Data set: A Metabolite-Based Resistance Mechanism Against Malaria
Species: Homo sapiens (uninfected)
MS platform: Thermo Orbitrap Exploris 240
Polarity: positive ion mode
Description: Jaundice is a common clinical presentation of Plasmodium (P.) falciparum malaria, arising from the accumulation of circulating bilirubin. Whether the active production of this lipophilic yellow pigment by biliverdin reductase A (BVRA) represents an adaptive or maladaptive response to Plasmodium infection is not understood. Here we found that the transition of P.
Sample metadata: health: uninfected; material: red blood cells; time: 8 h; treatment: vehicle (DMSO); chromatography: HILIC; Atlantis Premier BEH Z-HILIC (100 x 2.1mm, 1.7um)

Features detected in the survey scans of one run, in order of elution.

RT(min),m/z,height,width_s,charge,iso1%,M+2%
13.99,840.166,9.4e4,6,-,-,-
13.99,805.476,9.2e4,5,-,-,-
13.99,837.829,8.4e4,17,-,-,-
13.99,885.522,6.5e4,6,-,-,-
13.99,852.306,5.7e4,14,-,-,-
13.99,805.740,5.6e4,14,-,-,-
14.01,757.502,2.9e5,12,-,-,-
14.01,797.526,1.3e5,6,-,-,-
14.01,891.295,1.1e5,25,-,-,-
14.01,757.001,1.0e5,14,-,-,-
14.01,892.175,1.0e5,38,-,-,-
14.01,802.420,9.7e4,16,-,-,-
14.01,759.602,9.5e4,19,-,-,-
14.01,841.944,9.4e4,6,-,-,-
14.01,894.349,9.1e4,8,-,-,-
14.01,842.112,8.7e4,6,-,-,-
14.01,893.643,6.8e4,6,-,-,-
14.01,804.629,6.4e4,15,-,-,-
14.01,839.386,5.9e4,10,-,-,-
14.02,757.151,3.1e5,18,-,-,-
14.02,844.442,1.7e5,9,-,-,-
14.02,721.144,1.3e5,14,-,-,-
14.02,891.645,1.2e5,6,-,-,-
14.02,891.705,1.1e5,20,-,-,-
14.02,850.226,8.4e4,8,-,-,-
14.02,847.162,8.1e4,11,-,-,-
14.02,795.051,7.7e4,13,-,-,-
14.02,847.053,7.4e4,13,-,-,-
14.02,889.525,6.5e4,6,-,-,-
14.02,759.946,6.2e4,6,-,-,-
14.02,844.162,6.1e4,14,-,-,-
14.04,892.234,8.5e4,10,-,-,-
14.05,797.422,3.0e5,7,-,-,-
14.05,802.366,9.9e4,22,-,-,-
14.05,839.555,8.6e4,8,-,-,-
14.05,800.155,8.2e4,7,-,-,-
14.05,882.465,8.1e4,11,-,-,-
14.05,797.685,7.7e4,19,-,-,-
14.05,843.056,7.2e4,15,-,-,-
14.07,797.580,1.1e5,18,-,-,-
14.07,885.632,8.6e4,7,-,-,-
14.07,839.442,6.1e4,13,-,-,-
14.08,846.609,1.2e5,14,-,-,-
14.08,887.291,9.3e4,11,-,-,-
14.08,850.280,7.2e4,8,-,-,-
14.08,838.330,6.0e4,10,-,-,-
14.08,893.876,5.9e4,6,-,-,-
14.10,798.052,9.9e4,18,-,-,-
14.10,891.471,9.6e4,5,-,-,-
14.10,793.156,7.7e4,8,-,-,-
14.10,800.262,7.7e4,21,-,-,-
14.10,797.736,6.2e4,6,-,-,-
14.12,896.290,1.1e5,20,-,-,-
14.12,796.684,8.6e4,8,-,-,-
14.12,688.593,8.3e4,22,-,-,-
14.12,836.277,6.4e4,8,-,-,-
14.12,857.669,5.9e4,19,-,-,-
14.13,799.422,2.5e5,4,-,-,-
14.13,608.088,1.5e5,8,-,-,-
14.13,841.998,1.0e5,11,-,-,-
14.13,779.608,8.3e4,26,-,-,-
14.13,844.054,7.9e4,13,-,-,-
14.15,891.235,2.6e5,5,-,-,-
14.15,846.886,2.5e5,5,-,-,-
14.15,759.552,1.8e5,8,-,-,-
14.15,759.602,1.5e5,15,-,-,-
14.15,838.552,1.3e5,6,-,-,-
14.15,759.200,1.1e5,14,-,-,-
14.15,794.578,1.1e5,6,-,-,-
14.15,849.441,1.0e5,17,-,-,-
14.15,798.001,1.0e5,7,-,-,-
14.15,896.231,9.4e4,6,-,-,-
14.15,805.687,8.4e4,18,-,-,-
14.15,779.518,7.9e4,30,-,-,-
14.15,795.473,6.4e4,10,-,-,-
14.16,896.349,1.5e5,21,-,-,-
14.16,847.110,1.2e5,9,-,-,-
14.16,892.938,1.1e5,9,-,-,-
14.16,894.172,1.1e5,9,-,-,-
14.16,842.833,9.7e4,18,-,-,-
14.16,723.383,8.2e4,10,-,-,-
14.16,893.528,7.3e4,12,-,-,-
14.16,885.464,7.0e4,12,-,-,-
14.16,894.408,5.8e4,7,-,-,-
14.16,887.879,5.8e4,13,-,-,-
14.16,794.207,5.4e4,6,-,-,-
14.18,319.161,2.9e5,8,-,-,-
14.18,721.096,1.7e5,6,-,-,-
14.18,896.819,1.2e5,7,-,-,-
14.18,797.841,1.1e5,5,-,-,-
14.18,850.502,7.7e4,15,-,-,-
14.18,892.351,7.6e4,11,-,-,-
14.18,756.599,6.9e4,11,-,-,-
14.18,291.129,5.4e4,5,-,-,-
14.19,90.091,1.2e5,333,-,-,-
14.19,893.877,1.2e5,15,-,-,-
14.19,794.051,9.8e4,12,-,-,-
14.19,893.762,9.0e4,9,-,-,-
14.19,891.353,7.3e4,18,-,-,-
14.19,889.468,5.9e4,9,-,-,-
14.21,184.073,2.5e5,87,-,-,-
14.21,799.633,1.1e5,15,-,-,-
14.21,888.764,9.8e4,6,-,-,-
14.21,759.151,8.6e4,7,-,-,-
14.21,799.945,8.4e4,13,-,-,-
14.22,850.448,1.1e5,13,-,-,-
14.22,794.525,1.0e5,7,-,-,-
14.22,843.221,8.6e4,13,-,-,-
14.22,758.550,8.0e4,7,-,-,-
14.24,891.295,1.5e5,6,1,78,-
14.24,891.939,1.5e5,13,-,-,-
14.24,889.644,1.4e5,7,-,-,-
14.24,794.631,1.4e5,6,-,-,-
14.24,796.473,1.4e5,4,-,-,-
14.24,799.839,9.1e4,18,-,-,-
14.24,723.431,8.2e4,17,-,-,-
14.24,805.793,7.1e4,6,-,-,-
14.24,888.879,6.9e4,14,-,-,-
14.25,888.351,1.0e5,5,-,-,-
14.25,802.420,1.0e5,10,-,-,-
14.25,794.155,9.8e4,22,-,-,-
14.25,805.530,9.3e4,19,-,-,-
14.25,849.163,8.8e4,15,2,88,-
14.25,758.501,8.1e4,6,-,-,-
14.25,890.117,7.7e4,18,-,-,-
14.25,836.440,7.5e4,7,-,-,-
14.25,892.411,7.2e4,6,-,-,-
14.25,793.945,6.9e4,7,-,-,-
14.25,802.679,6.0e4,7,-,-,-
14.27,805.583,1.9e5,6,-,-,-
14.27,885.408,7.5e4,6,-,-,-
14.27,846.497,6.7e4,7,-,-,-
14.28,797.842,1.2e5,7,-,-,-
14.28,891.469,1.2e5,10,-,-,-
14.28,849.769,7.9e4,7,-,-,-
14.28,858.283,7.0e4,7,-,-,-
14.30,847.053,2.0e5,3,-,-,-
14.30,843.000,1.4e5,6,-,-,-
14.30,800.050,1.3e5,7,-,-,-
14.30,799.000,9.4e4,5,-,-,-
14.32,844.161,1.3e5,8,3,116,-
14.32,798.474,1.1e5,7,-,-,-
14.32,887.940,1.1e5,7,-,-,-
14.32,840.833,1.1e5,19,-,-,-
14.32,857.468,9.3e4,26,-,-,-
14.32,802.365,9.2e4,8,-,-,-
14.32,837.885,8.8e4,15,-,-,-
14.32,896.820,8.6e4,5,-,-,-
14.32,802.156,7.4e4,18,-,-,-
14.32,850.558,6.2e4,9,-,-,-
14.32,158.961,5.4e4,7,-,-,-
14.33,887.880,1.6e5,5,-,-,-
14.33,839.777,1.3e5,13,-,-,-
14.33,839.833,1.2e5,16,-,-,-
14.33,887.997,1.1e5,16,-,-,-
14.33,794.578,1.0e5,8,-,-,-
14.33,887.819,7.9e4,13,-,-,-
14.33,850.281,7.6e4,6,-,-,-
14.33,887.350,7.5e4,5,-,-,-
14.33,261.037,6.9e4,17,-,-,-
14.33,892.704,6.5e4,7,-,-,-
14.35,892.057,1.8e5,17,-,-,-
14.35,800.157,7.5e4,7,-,-,-
14.35,897.939,6.6e4,7,-,-,-
14.35,858.114,6.4e4,22,-,-,-
14.36,888.172,1.3e5,8,-,-,-
14.38,893.643,1.1e5,5,-,-,-
14.38,797.737,1.0e5,7,-,-,-
14.38,894.467,1.0e5,10,-,-,-
14.38,893.701,9.4e4,19,-,-,-
14.38,839.219,9.1e4,7,-,-,-
14.38,758.201,8.8e4,12,-,-,-
14.38,857.167,7.8e4,6,-,-,-
14.38,890.233,6.4e4,9,-,-,-
14.38,723.383,6.2e4,8,-,-,-
14.39,891.704,1.3e5,4,-,-,-
14.39,779.699,1.1e5,6,-,-,-
14.39,74.098,8.5e4,12,-,-,-
14.39,886.645,7.2e4,14,-,-,-
14.41,798.368,1.7e5,7,-,-,-
14.41,850.112,8.7e4,17,1,68,-
14.41,793.207,7.4e4,10,-,-,-
14.41,888.940,7.3e4,10,-,-,-
14.42,843.722,3.1e5,4,-,-,-
14.42,721.144,1.9e5,12,-,-,-
14.42,799.891,1.5e5,29,-,-,-
14.42,844.774,1.2e5,22,-,-,-
14.42,838.499,1.2e5,6,-,-,-
14.42,840.777,1.2e5,27,-,-,-
14.42,796.052,1.2e5,30,-,-,-
14.42,794.051,1.1e5,6,-,-,-
14.42,858.281,1.1e5,8,-,-,-
14.42,794.208,9.6e4,6,-,-,-
14.42,755.100,8.9e4,18,-,-,-
14.42,840.055,8.0e4,7,-,-,-
14.42,756.500,6.7e4,22,-,-,-
14.44,757.101,5.5e5,5,-,-,-
14.44,843.555,4.1e5,8,-,-,-
14.44,840.332,2.8e5,8,-,-,-
14.44,798.262,2.1e5,6,-,-,-
14.44,838.775,1.7e5,6,-,-,-
14.44,799.686,1.4e5,7,-,-,-
14.44,890.057,1.3e5,30,-,-,-
14.44,844.662,1.2e5,15,-,-,-
14.44,838.610,1.2e5,18,1,63,-
14.44,795.527,1.1e5,15,-,-,-
14.44,897.818,1.1e5,13,-,-,-
14.44,794.999,9.9e4,10,-,-,-
14.44,798.631,9.1e4,6,-,-,-
14.44,802.208,7.8e4,9,-,-,-
14.44,795.945,7.8e4,8,-,-,-
14.44,688.502,7.0e4,15,-,-,-
14.45,721.526,1.5e5,7,-,-,-
14.45,896.762,1.3e5,20,-,-,-
14.45,892.819,1.2e5,6,-,-,-
14.45,847.163,1.2e5,9,-,-,-
14.45,794.366,9.3e4,30,-,-,-
14.45,896.880,8.7e4,24,-,-,-
14.45,688.411,8.3e4,4,-,-,-
14.45,234.144,7.5e4,6,-,-,-
14.45,800.420,7.2e4,21,-,-,-
14.45,839.999,7.1e4,12,-,-,-
14.45,888.467,6.9e4,14,-,-,-
14.47,842.443,2.0e5,12,-,-,-
14.47,837.220,1.3e5,19,-,-,-
14.47,846.608,1.2e5,12,-,-,-
14.47,842.832,1.0e5,15,-,-,-
14.47,887.407,9.2e4,13,-,-,-
14.47,889.352,9.0e4,7,-,-,-
14.47,858.393,8.8e4,7,-,-,-
14.47,893.589,8.5e4,18,-,-,-
14.49,796.368,2.4e5,6,-,-,-
14.49,797.895,1.8e5,16,-,-,-
14.49,888.056,1.7e5,8,-,-,-
14.49,759.702,1.4e5,15,-,-,-
14.49,844.217,1.3e5,13,-,-,-
14.49,844.830,1.3e5,6,1,45,-
14.49,757.701,1.3e5,6,-,-,-
14.49,793.945,1.3e5,8,-,-,-
14.49,837.941,1.2e5,12,-,-,-
14.49,890.293,8.3e4,27,-,-,-
14.49,800.525,6.8e4,4,-,-,-
14.49,438.378,5.6e4,7,-,-,-
14.50,799.158,2.6e5,23,1,65,-
14.50,194.117,2.3e5,74,-,-,-
14.50,798.158,2.2e5,10,-,-,-
14.50,891.411,1.9e5,14,-,-,-
14.50,844.607,1.8e5,17,-,-,-
14.50,841.999,1.4e5,6,-,-,-
14.50,799.734,1.1e5,12,-,-,-
14.50,805.529,1.0e5,11,-,-,-
14.50,894.172,9.6e4,5,-,-,-
14.52,838.942,3.8e5,5,-,-,-
14.52,887.233,1.4e5,8,-,-,-
14.52,887.292,1.2e5,10,-,-,-
14.53,844.163,1.6e5,9,-,-,-
14.53,838.274,1.4e5,18,-,-,-
14.53,838.555,1.4e5,4,-,-,-
14.55,796.158,2.3e5,18,-,-,-
14.55,688.547,1.7e5,12,-,-,-
14.55,795.578,1.0e5,11,-,-,-
14.56,888.292,1.9e5,16,-,-,-
14.56,850.448,1.3e5,6,-,-,-
14.56,896.349,1.2e5,17,-,-,-
14.56,801.472,9.2e4,8,-,-,-
14.56,896.232,7.6e4,7,-,-,-
14.56,114.055,6.7e4,292,-,-,-
14.56,888.527,5.9e4,6,-,-,-
14.58,888.115,2.1e5,8,-,-,-
14.58,805.740,1.7e5,8,-,-,-
14.58,793.891,1.2e5,13,-,-,-
14.58,800.367,1.1e5,34,-,-,-
14.58,845.885,9.9e4,6,-,-,-
14.58,802.154,8.0e4,5,-,-,-
14.58,887.644,7.9e4,8,-,-,-
14.58,813.161,7.3e4,7,-,-,-
14.58,857.168,6.0e4,9,-,-,-
14.59,805.635,1.4e5,15,-,-,-
14.59,794.157,1.4e5,13,-,-,-
14.59,847.109,1.2e5,11,-,-,-
14.59,858.338,8.9e4,6,-,-,-
14.61,721.240,3.3e5,6,-,-,-
14.61,843.834,2.6e5,8,1,40,-
14.61,756.650,1.5e5,15,-,-,-
14.61,891.645,1.4e5,21,-,-,-
14.61,894.407,1.3e5,25,-,-,-
14.61,802.365,1.1e5,16,-,-,-
14.61,754.346,6.6e4,9,-,-,-
14.62,794.208,2.0e5,6,-,-,-
14.62,794.577,1.5e5,11,-,-,-
14.62,798.579,1.1e5,18,-,-,-
14.62,802.472,1.1e5,11,-,-,-
14.62,839.278,1.1e5,13,-,-,-
14.62,795.421,9.9e4,25,-,-,-
14.62,798.945,9.7e4,15,-,-,-
14.62,799.839,8.8e4,10,-,-,-
14.62,844.997,8.5e4,10,-,-,-
14.62,98.968,8.0e4,10,-,-,-
14.62,79.021,5.8e4,14,-,-,-
14.64,757.751,1.0e5,10,2,89,-
14.64,889.055,9.8e4,17,-,-,-
14.64,793.209,9.6e4,6,-,-,-
14.64,723.383,8.0e4,10,-,-,-
14.65,838.610,1.6e5,11,-,-,-
14.65,846.164,1.3e5,7,-,-,-
14.65,892.352,1.3e5,9,-,-,-
14.65,885.521,1.2e5,26,-,-,-
14.65,888.998,1.2e5,8,-,-,-
14.65,839.834,1.1e5,6,1,76,-
14.65,842.944,8.3e4,13,-,-,-
14.65,848.330,8.0e4,9,-,-,-
14.67,844.497,2.3e5,5,-,-,-
14.67,794.050,1.8e5,27,-,-,-
14.67,796.684,1.7e5,10,-,-,-
14.67,794.263,1.4e5,6,-,-,-
14.67,797.736,1.4e5,8,-,-,-
14.67,794.998,1.2e5,6,-,-,-
14.67,802.418,1.2e5,6,-,-,-
14.68,838.776,3.0e5,8,-,-,-
14.68,840.667,3.0e5,5,-,-,-
14.68,723.287,1.8e5,15,-,-,-
14.68,796.474,1.7e5,18,-,-,-
14.68,839.665,1.7e5,23,-,-,-
14.68,757.000,1.7e5,10,-,-,-
14.68,799.738,1.6e5,10,-,-,-
14.68,723.240,1.5e5,15,-,-,-
14.68,840.109,1.5e5,17,-,-,-
14.68,844.054,1.5e5,8,-,-,-
14.68,759.200,1.4e5,18,-,-,-
14.68,844.885,1.2e5,14,-,-,-
14.68,849.496,1.1e5,10,-,-,-
14.68,887.409,1.1e5,9,-,-,-
14.68,849.217,1.0e5,6,-,-,-
14.68,886.232,9.9e4,12,-,-,-
14.68,758.702,7.8e4,6,-,-,-
14.68,792.418,7.5e4,8,-,-,-
14.70,796.052,2.0e5,16,-,-,-
14.70,839.053,1.8e5,11,-,-,-
14.70,839.220,1.5e5,16,-,-,-
14.70,800.155,1.4e5,6,-,-,-
14.70,797.842,1.4e5,21,-,-,-
14.70,802.525,1.1e5,10,-,-,-
14.70,847.166,9.2e4,12,-,-,-
14.70,837.608,8.7e4,6,-,-,-
14.70,846.440,7.3e4,6,-,-,-
14.70,352.245,6.5e4,16,-,-,-
14.72,759.151,1.3e5,18,-,-,-
14.72,805.793,1.1e5,19,-,-,-
14.72,858.170,1.0e5,12,-,-,-
14.72,889.176,1.0e5,6,-,-,-
14.72,887.527,8.6e4,7,-,-,-
14.72,886.645,8.5e4,5,-,-,-
14.72,894.584,7.5e4,6,-,-,-
14.72,723.431,7.0e4,8,-,-,-
14.73,888.350,1.8e5,22,-,-,-
14.73,839.443,1.4e5,34,3,112,-
14.73,838.386,1.1e5,6,-,-,-
14.73,813.004,9.5e4,13,-,-,-
14.75,850.168,2.7e5,6,-,-,-
14.75,891.527,2.5e5,6,-,-,-
14.75,891.468,1.8e5,7,-,-,-
14.75,888.644,1.1e5,20,-,-,-
14.75,758.450,1.1e5,9,-,-,-
14.75,837.054,7.9e4,14,-,-,-
14.75,892.703,6.4e4,6,-,-,-
14.76,721.431,2.3e5,16,-,-,-
14.76,887.468,1.4e5,17,-,-,-
14.76,794.946,1.4e5,10,-,-,-
14.76,756.600,1.4e5,8,-,-,-
14.76,793.998,1.3e5,16,-,-,-
14.76,890.116,1.2e5,12,-,-,-
14.76,837.330,9.4e4,17,2,143,-
14.76,836.333,7.7e4,9,-,-,-
14.76,885.683,6.0e4,6,-,-,-
14.78,891.413,2.2e5,6,-,-,-
14.78,844.274,2.1e5,17,-,-,-
14.78,838.998,2.0e5,9,-,-,-
14.78,798.105,1.6e5,8,-,-,-
14.78,892.822,1.4e5,6,-,-,-
14.78,839.610,1.3e5,14,-,-,-
14.78,849.109,1.2e5,12,-,-,-
14.78,858.449,1.1e5,12,-,-,-
14.78,723.193,1.1e5,16,-,-,-
14.78,894.466,9.2e4,13,-,-,-
14.79,427.095,5.2e5,7,1,14,-
14.79,431.102,4.7e5,7,-,-,-
14.79,805.582,1.9e5,6,-,-,-
14.79,838.220,1.7e5,23,3,105,-
14.79,850.110,1.5e5,17,-,-,-
14.79,848.218,1.2e5,10,-,-,-
14.79,798.947,1.1e5,6,-,-,-
14.79,842.833,1.1e5,22,-,-,-
14.79,453.083,8.1e4,4,-,-,-
14.79,98.968,7.2e4,11,-,-,-
14.79,845.050,7.0e4,14,-,-,-
14.81,796.316,3.3e5,5,-,-,-
14.81,797.895,1.8e5,6,-,-,-
14.81,798.421,1.5e5,29,-,-,-
14.81,797.633,1.4e5,19,-,-,-
14.81,847.110,1.2e5,7,-,-,-
